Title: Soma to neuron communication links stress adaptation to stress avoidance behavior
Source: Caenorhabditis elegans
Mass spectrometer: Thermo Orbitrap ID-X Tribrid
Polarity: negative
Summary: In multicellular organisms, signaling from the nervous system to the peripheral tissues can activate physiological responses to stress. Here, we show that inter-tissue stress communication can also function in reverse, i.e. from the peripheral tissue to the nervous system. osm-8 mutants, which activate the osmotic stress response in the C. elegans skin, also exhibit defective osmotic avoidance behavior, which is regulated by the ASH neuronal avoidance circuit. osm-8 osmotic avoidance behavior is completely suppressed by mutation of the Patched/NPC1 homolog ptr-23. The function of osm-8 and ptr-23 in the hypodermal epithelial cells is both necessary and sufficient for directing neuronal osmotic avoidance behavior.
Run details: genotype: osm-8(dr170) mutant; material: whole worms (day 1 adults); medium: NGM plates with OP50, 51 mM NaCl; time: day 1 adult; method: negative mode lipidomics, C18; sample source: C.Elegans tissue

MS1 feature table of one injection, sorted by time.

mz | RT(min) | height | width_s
376.2488 | 2.08 | 1.4e5 | 9
566.9972 | 2.08 | 5.7e4 | 30
301.2171 | 2.11 | 4.6e4 | 67
357.2643 | 2.11 | 4.6e4 | 35
327.1082 | 2.11 | 4.3e4 | 59
393.1763 | 2.11 | 4.3e4 | 26
462.2424 | 2.11 | 4.1e4 | 21
485.2752 | 2.11 | 4.1e4 | 15
381.2642 | 2.11 | 3.8e4 | 18
293.1796 | 2.13 | 1.1e5 | 6
424.2465 | 2.13 | 1.1e5 | 8
337.2383 | 2.13 | 4.0e4 | 12
420.2316 | 2.13 | 3.6e4 | 24
450.2623 | 2.16 | 1.7e5 | 8
268.2281 | 2.16 | 1.2e5 | 11
351.1659 | 2.16 | 9.6e4 | 15
346.1444 | 2.16 | 8.7e4 | 15
369.2102 | 2.16 | 5.1e4 | 11
427.3426 | 2.16 | 5.0e4 | 23
418.2160 | 2.16 | 4.8e4 | 84
325.1841 | 2.16 | 4.6e4 | 14
585.0079 | 2.16 | 4.0e4 | 38
431.3011 | 2.16 | 3.9e4 | 14
545.3330 | 2.16 | 3.8e4 | 18
297.0975 | 2.16 | 3.8e4 | 47
485.3116 | 2.16 | 3.7e4 | 78
258.1426 | 2.16 | 3.6e4 | 46
289.0928 | 2.18 | 5.5e4 | 102
445.0658 | 2.18 | 5.0e4 | 14
339.2173 | 2.18 | 4.2e4 | 26
284.1219 | 2.18 | 3.9e4 | 35
357.1185 | 2.18 | 3.6e4 | 20
433.0660 | 2.21 | 2.1e5 | 11
352.2490 | 2.21 | 1.2e5 | 14
545.2600 | 2.21 | 6.0e4 | 90
310.2386 | 2.21 | 5.0e4 | 12
323.1498 | 2.21 | 4.5e4 | 75
579.3021 | 2.21 | 3.7e4 | 23
559.3486 | 2.21 | 3.6e4 | 81
602.3460 | 2.23 | 2.7e5 | 21
257.2120 | 2.23 | 8.3e4 | 29
317.1545 | 2.23 | 6.8e4 | 15
516.1576 | 2.23 | 6.5e4 | 9
309.2433 | 2.23 | 6.3e4 | 23
372.2753 | 2.23 | 5.4e4 | 8
509.0275 | 2.23 | 5.2e4 | 17
581.0492 | 2.23 | 5.1e4 | 61
389.1250 | 2.23 | 4.4e4 | 11
479.2131 | 2.23 | 4.1e4 | 43
445.2803 | 2.26 | 4.6e4 | 85
459.2960 | 2.26 | 4.2e4 | 78
489.1384 | 2.28 | 4.6e4 | 9
378.2646 | 2.31 | 1.3e5 | 14
522.1136 | 2.31 | 4.5e4 | 6
361.1325 | 2.33 | 1.5e5 | 21
292.0898 | 2.33 | 1.1e5 | 17
535.2393 | 2.33 | 4.2e4 | 26
442.1387 | 2.33 | 4.2e4 | 11
401.2905 | 2.33 | 4.1e4 | 35
561.3279 | 2.33 | 3.8e4 | 82
575.1083 | 2.36 | 8.7e4 | 18
493.0327 | 2.36 | 8.6e4 | 8
368.0882 | 2.36 | 7.1e4 | 17
319.2277 | 2.36 | 5.7e4 | 52
383.1384 | 2.36 | 4.7e4 | 11
433.3167 | 2.36 | 4.4e4 | 14
250.1447 | 2.38 | 9.1e4 | 14
285.2434 | 2.38 | 5.7e4 | 43
369.0855 | 2.41 | 5.3e4 | 30
764.4136 | 2.41 | 4.6e4 | 9
596.3341 | 2.43 | 8.0e4 | 8
405.1856 | 2.43 | 4.9e4 | 8
288.2924 | 2.43 | 4.5e4 | 53
296.2311 | 2.43 | 4.5e4 | 20
469.3168 | 2.43 | 3.6e4 | 24
558.2811 | 2.46 | 9.0e4 | 9
365.1814 | 2.46 | 4.3e4 | 18
589.3228 | 2.46 | 4.2e4 | 62
485.2752 | 2.46 | 3.6e4 | 33
603.3020 | 2.46 | 3.6e4 | 46
532.3042 | 2.51 | 1.3e5 | 6
565.0674 | 2.51 | 1.3e5 | 9
660.3492 | 2.51 | 7.0e4 | 8
281.2121 | 2.51 | 6.2e4 | 68
353.1964 | 2.51 | 4.6e4 | 18
377.1640 | 2.51 | 4.6e4 | 14
420.2317 | 2.51 | 3.6e4 | 24
295.2277 | 2.54 | 2.1e5 | 24
453.3582 | 2.54 | 4.2e4 | 12
459.1869 | 2.54 | 4.0e4 | 82
575.3434 | 2.54 | 3.9e4 | 38
537.2549 | 2.54 | 3.7e4 | 85
506.2883 | 2.59 | 1.4e5 | 8
501.0741 | 2.61 | 2.0e5 | 23
430.3535 | 2.61 | 9.5e4 | 12
551.2707 | 2.61 | 3.6e4 | 40
582.0805 | 2.64 | 5.2e4 | 18
513.3793 | 2.64 | 3.7e4 | 14
273.1859 | 2.66 | 1.6e5 | 17
503.2129 | 2.66 | 4.6e4 | 85
676.3825 | 2.69 | 5.7e4 | 21
504.2726 | 2.71 | 1.7e5 | 6
282.2439 | 2.71 | 1.1e5 | 11
482.2236 | 2.71 | 3.7e4 | 15
328.2491 | 2.74 | 9.1e4 | 14
357.2643 | 2.74 | 3.8e4 | 23
517.1234 | 2.74 | 3.7e4 | 11
543.2443 | 2.74 | 3.7e4 | 18
404.2803 | 2.76 | 2.1e5 | 12
300.2544 | 2.76 | 9.0e4 | 11
720.4084 | 2.76 | 6.8e4 | 15
360.2752 | 2.76 | 6.7e4 | 8
323.2590 | 2.76 | 4.6e4 | 21
547.2392 | 2.76 | 4.0e4 | 58
371.1342 | 2.76 | 3.8e4 | 33
301.1596 | 2.79 | 1.1e5 | 14
473.2748 | 2.79 | 6.9e4 | 17
519.0848 | 2.79 | 5.4e4 | 29
485.2389 | 2.79 | 5.3e4 | 70
605.2808 | 2.79 | 5.2e4 | 70
442.1077 | 2.79 | 4.7e4 | 14
471.2961 | 2.79 | 3.8e4 | 79
607.2968 | 2.79 | 3.7e4 | 20
312.2543 | 2.81 | 2.0e5 | 12
372.2752 | 2.81 | 1.3e5 | 11
369.2278 | 2.81 | 5.2e4 | 47
345.1187 | 2.81 | 4.1e4 | 137
296.2674 | 2.81 | 3.8e4 | 47
454.1926 | 2.81 | 3.7e4 | 26
339.2901 | 2.84 | 2.5e5 | 78
648.3489 | 2.84 | 1.3e5 | 9
799.0085 | 2.84 | 1.1e5 | 6
507.2807 | 2.84 | 5.8e4 | 100
321.1918 | 2.84 | 4.4e4 | 24
545.3327 | 2.84 | 3.7e4 | 9
479.2495 | 2.87 | 5.8e4 | 68
411.2021 | 2.87 | 4.6e4 | 64
367.1757 | 2.87 | 4.4e4 | 29
543.2807 | 2.87 | 4.2e4 | 20
439.3425 | 2.87 | 4.1e4 | 12
501.3431 | 2.87 | 4.1e4 | 11
492.3089 | 2.87 | 4.0e4 | 8
469.2438 | 2.87 | 3.8e4 | 20
487.2550 | 2.89 | 1.9e5 | 15
397.1356 | 2.89 | 1.8e5 | 9
516.1575 | 2.89 | 1.1e5 | 15
515.1262 | 2.89 | 1.1e5 | 24
599.2197 | 2.89 | 9.9e4 | 9
567.1548 | 2.89 | 8.5e4 | 11
593.0988 | 2.89 | 7.9e4 | 6
379.1252 | 2.89 | 6.8e4 | 6
389.1449 | 2.89 | 5.0e4 | 84
489.1384 | 2.89 | 4.9e4 | 12
579.3017 | 2.89 | 4.5e4 | 14
301.2172 | 2.89 | 4.1e4 | 26
575.2707 | 2.92 | 4.5e4 | 78
513.3794 | 2.92 | 4.1e4 | 9
393.1762 | 2.92 | 3.6e4 | 43
337.1426 | 2.94 | 2.5e5 | 12
423.2023 | 2.94 | 1.8e5 | 11
330.2647 | 2.94 | 8.4e4 | 11
443.2470 | 2.94 | 6.1e4 | 8
752.4345 | 2.94 | 5.5e4 | 6
599.4165 | 2.94 | 5.1e4 | 9
415.1600 | 2.94 | 4.9e4 | 18
358.1949 | 2.94 | 4.8e4 | 75
511.3637 | 2.94 | 4.0e4 | 20
478.2374 | 2.94 | 3.8e4 | 33
380.2803 | 2.97 | 2.3e5 | 12
264.1603 | 2.97 | 1.7e5 | 23
456.8561 | 2.97 | 1.5e5 | 11
458.8537 | 2.97 | 1.4e5 | 11
603.3389 | 2.97 | 1.4e5 | 12
339.1393 | 2.97 | 1.1e5 | 11
634.3723 | 2.97 | 1.1e5 | 6
515.3222 | 2.97 | 4.8e4 | 93
254.2205 | 2.97 | 4.6e4 | 117
557.3696 | 2.97 | 3.8e4 | 15
571.3851 | 2.97 | 3.8e4 | 12
454.8584 | 2.97 | 3.6e4 | 11
441.2028 | 2.99 | 1.5e5 | 15
460.8509 | 2.99 | 7.9e4 | 12
270.2155 | 2.99 | 7.1e4 | 14
457.1024 | 2.99 | 4.2e4 | 11
597.2888 | 3.02 | 1.8e5 | 17
389.3268 | 3.02 | 1.3e5 | 11
587.3069 | 3.02 | 4.1e4 | 21
274.1013 | 3.02 | 3.6e4 | 6
292.1917 | 3.02 | 3.6e4 | 12
267.1600 | 3.04 | 4.9e4 | 108
365.2119 | 3.07 | 2.7e5 | 8
492.2727 | 3.07 | 9.2e4 | 14
543.3428 | 3.07 | 8.4e4 | 6
554.3460 | 3.12 | 2.2e5 | 9
665.0609 | 3.12 | 8.6e4 | 6
734.4243 | 3.17 | 1.5e5 | 11
377.1638 | 3.17 | 9.7e4 | 12
413.0941 | 3.17 | 5.0e4 | 9
589.3228 | 3.17 | 3.9e4 | 26
365.1640 | 3.19 | 1.4e5 | 11
350.2463 | 3.19 | 1.3e5 | 11
425.1849 | 3.19 | 7.8e4 | 14
642.2996 | 3.19 | 7.3e4 | 8
432.2315 | 3.19 | 6.4e4 | 15
575.3436 | 3.19 | 5.5e4 | 17
607.2963 | 3.19 | 4.5e4 | 12
373.2591 | 3.19 | 4.4e4 | 38
459.1868 | 3.19 | 3.7e4 | 30
399.3112 | 3.19 | 3.7e4 | 52
377.2652 | 3.22 | 1.6e5 | 11
360.2752 | 3.22 | 1.1e5 | 9
460.3277 | 3.22 | 9.1e4 | 9
573.3298 | 3.22 | 8.3e4 | 11
563.2708 | 3.22 | 8.1e4 | 36
436.3064 | 3.22 | 6.0e4 | 11
315.2176 | 3.22 | 5.4e4 | 9
327.1081 | 3.22 | 5.2e4 | 32
563.3069 | 3.22 | 4.9e4 | 50
529.3016 | 3.22 | 4.2e4 | 44
543.2807 | 3.22 | 4.0e4 | 18
1006.6838 | 3.25 | 1.9e5 | 6
402.2210 | 3.25 | 5.4e4 | 11
455.3010 | 3.25 | 5.3e4 | 52
469.3167 | 3.25 | 5.0e4 | 41
455.2281 | 3.25 | 4.7e4 | 8
300.1532 | 3.25 | 4.6e4 | 132
497.3479 | 3.25 | 4.5e4 | 23
499.2545 | 3.25 | 4.5e4 | 33
591.3383 | 3.25 | 4.3e4 | 61
547.2393 | 3.25 | 4.1e4 | 24
288.1168 | 3.25 | 4.0e4 | 32
471.3324 | 3.25 | 3.9e4 | 46
1115.7965 | 3.27 | 2.5e5 | 8
1108.7529 | 3.27 | 1.1e5 | 6
662.3647 | 3.27 | 9.7e4 | 11
575.3069 | 3.27 | 7.2e4 | 36
411.2747 | 3.27 | 6.6e4 | 20
491.2129 | 3.27 | 6.1e4 | 55
441.2490 | 3.27 | 5.9e4 | 43
415.2697 | 3.27 | 5.8e4 | 29
314.0098 | 3.27 | 5.3e4 | 23
666.3980 | 3.27 | 5.2e4 | 8
535.3122 | 3.27 | 5.1e4 | 131
603.3020 | 3.27 | 5.1e4 | 23
559.2756 | 3.27 | 5.0e4 | 52
573.2913 | 3.27 | 4.9e4 | 79
389.1449 | 3.27 | 4.7e4 | 15
437.2388 | 3.27 | 4.5e4 | 30
621.3122 | 3.27 | 4.4e4 | 17
605.3175 | 3.27 | 4.4e4 | 29
647.3279 | 3.27 | 4.4e4 | 11
477.1972 | 3.27 | 4.0e4 | 46
513.3795 | 3.27 | 3.9e4 | 17
435.1868 | 3.27 | 3.8e4 | 34
523.4000 | 3.27 | 3.7e4 | 12
314.1326 | 3.27 | 3.7e4 | 15
513.3685 | 3.30 | 2.4e5 | 9
573.3899 | 3.30 | 1.9e5 | 8
590.3799 | 3.30 | 1.0e5 | 11
751.4109 | 3.30 | 7.5e4 | 9
529.2650 | 3.30 | 6.8e4 | 21
531.2444 | 3.30 | 6.5e4 | 84
346.1584 | 3.30 | 6.0e4 | 40
418.2160 | 3.30 | 5.7e4 | 30
473.2024 | 3.30 | 5.5e4 | 58
589.2861 | 3.30 | 4.6e4 | 53
577.3227 | 3.30 | 4.6e4 | 76
253.1807 | 3.30 | 4.6e4 | 20
376.2055 | 3.30 | 4.4e4 | 12
420.2316 | 3.30 | 4.4e4 | 20
281.1029 | 3.30 | 3.6e4 | 71
310.2386 | 3.32 | 1.8e5 | 11
402.2857 | 3.32 | 1.0e5 | 12
563.3610 | 3.32 | 5.8e4 | 8
561.2911 | 3.32 | 5.4e4 | 64
549.2549 | 3.32 | 5.0e4 | 103
261.1706 | 3.32 | 4.8e4 | 27
561.2549 | 3.32 | 4.7e4 | 125
485.3480 | 3.32 | 4.1e4 | 21
682.3929 | 3.35 | 6.1e4 | 8
371.1343 | 3.35 | 4.6e4 | 29
391.2333 | 3.35 | 4.2e4 | 68
690.3981 | 3.35 | 4.0e4 | 8
405.2488 | 3.35 | 4.0e4 | 15
457.1567 | 3.37 | 9.3e4 | 8
591.3019 | 3.37 | 4.8e4 | 33
499.3272 | 3.37 | 4.7e4 | 30
390.1847 | 3.40 | 5.6e4 | 50
360.1741 | 3.40 | 5.1e4 | 21
462.2424 | 3.40 | 4.4e4 | 9
678.3981 | 3.42 | 2.4e5 | 11
560.2965 | 3.42 | 2.3e5 | 8
567.3404 | 3.42 | 1.7e5 | 8
263.2014 | 3.42 | 9.0e4 | 9
585.3300 | 3.42 | 8.7e4 | 6
305.1240 | 3.42 | 5.8e4 | 35
649.3434 | 3.42 | 5.6e4 | 12
434.2109 | 3.42 | 4.7e4 | 68
484.3309 | 3.45 | 2.4e5 | 6
693.0919 | 3.45 | 9.2e4 | 12
455.3374 | 3.45 | 8.8e4 | 52
285.2434 | 3.45 | 7.7e4 | 33
459.2960 | 3.45 | 5.4e4 | 30
451.2827 | 3.45 | 4.6e4 | 8
559.3487 | 3.45 | 4.2e4 | 12
664.3828 | 3.47 | 1.4e5 | 6
461.3116 | 3.47 | 8.2e4 | 21
387.2748 | 3.47 | 7.6e4 | 29
561.3288 | 3.47 | 7.3e4 | 29
422.1562 | 3.47 | 7.2e4 | 12
299.0060 | 3.47 | 4.1e4 | 12
296.2675 | 3.47 | 3.9e4 | 9
339.2172 | 3.47 | 3.8e4 | 11
385.2955 | 3.50 | 9.3e4 | 36
774.4554 | 3.50 | 7.6e4 | 6
382.2958 | 3.50 | 6.7e4 | 6
397.2225 | 3.50 | 5.8e4 | 33
397.2591 | 3.50 | 5.0e4 | 9
331.2124 | 3.50 | 4.1e4 | 14
575.0930 | 3.52 | 2.6e5 | 14
435.1511 | 3.52 | 2.0e5 | 14
513.1284 | 3.52 | 1.4e5 | 15
576.3304 | 3.52 | 6.9e4 | 8
487.2909 | 3.52 | 5.9e4 | 12
513.4157 | 3.52 | 5.5e4 | 8
283.2277 | 3.55 | 1.8e5 | 56
325.2382 | 3.55 | 1.1e5 | 38
730.4294 | 3.55 | 9.8e4 | 17
511.3637 | 3.55 | 7.5e4 | 27
499.3271 | 3.55 | 6.6e4 | 30
413.2541 | 3.55 | 6.5e4 | 30
425.2904 | 3.55 | 6.1e4 | 56
429.2853 | 3.55 | 6.1e4 | 67
481.3531 | 3.55 | 5.8e4 | 46
315.2540 | 3.55 | 5.8e4 | 52
515.2493 | 3.55 | 5.6e4 | 36
585.4370 | 3.55 | 5.5e4 | 14
403.2698 | 3.55 | 5.0e4 | 56
395.2800 | 3.55 | 4.7e4 | 14
529.3381 | 3.55 | 4.3e4 | 12
391.1795 | 3.57 | 2.6e5 | 8
441.1074 | 3.57 | 2.5e5 | 9
313.2383 | 3.57 | 2.4e5 | 21
437.2905 | 3.57 | 2.1e5 | 17
285.2069 | 3.57 | 2.0e5 | 38
487.3274 | 3.57 | 1.8e5 | 9
413.3268 | 3.57 | 1.7e5 | 33
355.2850 | 3.57 | 1.7e5 | 50
357.2279 | 3.57 | 1.1e5 | 55
372.2750 | 3.57 | 1.0e5 | 6
369.2642 | 3.57 | 1.0e5 | 41
441.3581 | 3.57 | 9.2e4 | 30
960.5439 | 3.57 | 7.8e4 | 33
515.1260 | 3.57 | 7.4e4 | 8
457.3167 | 3.57 | 6.6e4 | 44
409.2955 | 3.57 | 6.3e4 | 47
427.2697 | 3.57 | 6.0e4 | 41
359.2435 | 3.57 | 6.0e4 | 81
346.2595 | 3.57 | 5.5e4 | 52
497.3480 | 3.57 | 5.4e4 | 30
292.1918 | 3.57 | 4.1e4 | 17
397.3319 | 3.60 | 1.9e5 | 36
383.2799 | 3.60 | 1.7e5 | 29
301.2318 | 3.60 | 1.6e5 | 6
704.4139 | 3.60 | 1.5e5 | 9
469.3530 | 3.60 | 1.4e5 | 26
367.2850 | 3.60 | 1.4e5 | 46
411.3112 | 3.60 | 1.3e5 | 35
371.2799 | 3.60 | 1.3e5 | 24
353.2693 | 3.60 | 1.1e5 | 39
706.4299 | 3.60 | 1.1e5 | 8
397.2955 | 3.60 | 8.9e4 | 26
523.4000 | 3.60 | 8.9e4 | 33
525.3794 | 3.60 | 8.2e4 | 38
660.3877 | 3.60 | 8.1e4 | 14
527.3949 | 3.60 | 7.5e4 | 39
257.2120 | 3.60 | 7.4e4 | 29
595.4575 | 3.60 | 6.9e4 | 41
483.3324 | 3.60 | 6.0e4 | 43
407.3162 | 3.60 | 5.4e4 | 11
337.2746 | 3.60 | 5.3e4 | 26
575.3441 | 3.60 | 5.0e4 | 12
353.1966 | 3.60 | 4.3e4 | 55
281.2122 | 3.60 | 4.1e4 | 21
646.5048 | 3.63 | 2.3e5 | 6
437.3632 | 3.63 | 1.8e5 | 38
525.4159 | 3.63 | 1.4e5 | 49
396.2175 | 3.63 | 1.4e5 | 11
569.1366 | 3.63 | 1.4e5 | 11
329.2332 | 3.63 | 1.3e5 | 38
497.3843 | 3.63 | 1.3e5 | 30
483.3687 | 3.63 | 1.2e5 | 33
539.4314 | 3.63 | 1.1e5 | 53
399.3112 | 3.63 | 1.0e5 | 17
467.3375 | 3.63 | 1.0e5 | 14
441.3217 | 3.63 | 9.9e4 | 36
541.4105 | 3.63 | 9.9e4 | 29
548.2966 | 3.63 | 8.9e4 | 8
944.5483 | 3.63 | 8.5e4 | 23
330.1639 | 3.63 | 8.3e4 | 23
